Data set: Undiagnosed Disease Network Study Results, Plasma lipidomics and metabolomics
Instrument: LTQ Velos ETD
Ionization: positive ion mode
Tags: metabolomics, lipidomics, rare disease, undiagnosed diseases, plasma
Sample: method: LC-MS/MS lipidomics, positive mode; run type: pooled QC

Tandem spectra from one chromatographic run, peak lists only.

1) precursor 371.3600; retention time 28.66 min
162.1621 <0.42>
216.1803 <0.52>
234.2523 <0.43>
243.2430 <0.54>
244.2555 <1.00>
258.2395 <0.68>
259.3199 <0.46>
260.2938 <0.72>
274.2826 <0.51>
288.2807 <0.62>

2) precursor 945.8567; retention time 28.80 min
601.5728 <0.84>
602.5922 <0.54>
645.6371 <1.00>
646.7151 <0.74>
647.6737 <0.70>
648.6843 <0.48>
884.8627 <0.51>
885.8628 <0.69>
927.8770 <0.57>
928.9751 <0.62>

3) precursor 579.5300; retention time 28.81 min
123.1594 <0.20>
137.1466 <0.23>
151.1483 <0.13>
165.1938 <0.12>
239.2799 <1.00>
240.2363 <0.16>
249.3108 <0.15>
265.3092 <0.38>
266.3097 <0.37>
267.2722 <0.72>

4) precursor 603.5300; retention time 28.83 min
135.1513 <0.09>
149.1441 <0.07>
163.1559 <0.05>
247.2589 <0.23>
265.3050 <1.00>
319.2682 <0.03>
321.3023 <0.17>
339.3297 <0.26>
529.5546 <0.18>
547.6500 <0.04>

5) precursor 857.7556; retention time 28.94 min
551.5422 <0.07>
573.5338 <0.57>
579.5759 <0.14>
601.5580 <1.00>
629.5585 <0.02>

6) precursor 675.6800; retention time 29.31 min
305.2751 <0.85>
306.2627 <1.00>
307.2581 <0.26>
369.3886 <0.03>
657.6083 <0.02>
658.6288 <0.03>

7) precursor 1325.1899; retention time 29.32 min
356.1350 <0.14>
673.7117 <1.00>
674.6859 <0.82>
777.5253 <0.12>
1266.9065 <0.14>
1268.1570 <0.29>
1269.0037 <0.10>
1281.3368 <0.16>
1282.8838 <0.12>
1306.6650 <0.26>

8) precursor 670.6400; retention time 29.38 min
283.2323 <0.36>
284.2470 <0.16>
303.2861 <0.10>
311.3009 <0.15>
313.2585 <0.12>
369.3349 <0.09>
370.4397 <0.31>
371.3470 <0.19>
652.5988 <1.00>
653.6138 <0.22>

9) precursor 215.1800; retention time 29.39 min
95.1119 <0.13>
109.1280 <0.06>
131.1120 <0.12>
133.1354 <0.78>
135.1312 <0.10>
145.0744 <0.47>
159.1994 <1.00>
173.1795 <0.36>
187.2172 <0.84>
197.2448 <0.14>

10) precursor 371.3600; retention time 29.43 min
162.1357 <0.42>
204.1655 <0.46>
216.1860 <0.53>
234.2404 <0.44>
243.2513 <0.43>
244.2515 <1.00>
258.2633 <0.66>
259.2812 <0.45>
274.3423 <0.46>
288.3105 <0.57>

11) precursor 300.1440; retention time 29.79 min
154.1423 <0.06>
199.1580 <0.33>
200.1452 <0.27>
218.1310 <0.07>
239.9574 <0.20>
254.2609 <0.06>
258.1985 <0.10>
265.1291 <0.08>
282.2162 <0.82>
283.1190 <1.00>

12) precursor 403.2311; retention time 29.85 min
283.2634 <1.00>
284.2668 <0.18>
384.2284 <0.05>
